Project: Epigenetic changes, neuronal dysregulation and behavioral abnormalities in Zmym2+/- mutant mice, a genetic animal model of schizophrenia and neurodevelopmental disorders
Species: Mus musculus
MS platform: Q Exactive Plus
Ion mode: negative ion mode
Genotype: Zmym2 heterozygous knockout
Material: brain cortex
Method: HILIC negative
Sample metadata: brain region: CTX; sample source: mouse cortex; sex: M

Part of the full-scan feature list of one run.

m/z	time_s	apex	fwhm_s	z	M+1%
176.047	440	2.3e5	71	-	-
124.999	441	2.1e5	2	-	-
78.959	442	4.0e5	2	-	-
173.009	442	4.8e5	36	-	-
122.976	443	5.2e5	2	-	-
94.981	443	1.1e6	2	-	-
139.015	443	9.5e5	4	-	-
130.087	443	1.7e5	4	-	-
73.030	443	3.9e5	6	-	-
122.976	444	5.2e5	3	-	-
123.992	444	2.0e5	3	-	-
130.087	445	1.6e5	1	-	-
96.976	445	2.3e5	13	-	-
139.015	446	8.9e5	1	-	-
96.970	446	2.5e5	2	-	-
142.999	447	1.6e5	31	-	-
78.959	447	2.8e5	2	-	-
123.992	447	1.8e5	2	-	-
130.087	448	1.7e5	1	-	-
76.970	448	1.4e6	8	-	-
94.981	448	1.3e6	8	-	-
122.033	448	1.7e5	3	-	-
166.023	449	1.4e5	6	-	-
346.057	449	2.8e5	6	1	15
89.024	449	1.1e6	12	-	-
96.970	449	2.8e5	4	-	-
123.992	449	1.9e5	3	-	-
130.087	449	1.9e5	4	-	-
139.015	451	9.1e5	5	-	-
73.030	451	3.6e5	7	-	-
139.015	451	9.0e5	3	-	-
122.976	451	5.3e5	7	1	3
78.959	452	2.8e5	2	-	-
96.960	452	1.7e5	2	-	-
76.970	452	1.3e6	4	-	-
135.045	452	1.4e5	10	-	-
96.976	453	2.4e5	6	-	-
96.960	453	1.8e5	1	-	-
130.087	453	1.7e5	2	-	-
96.970	454	2.9e5	4	-	-
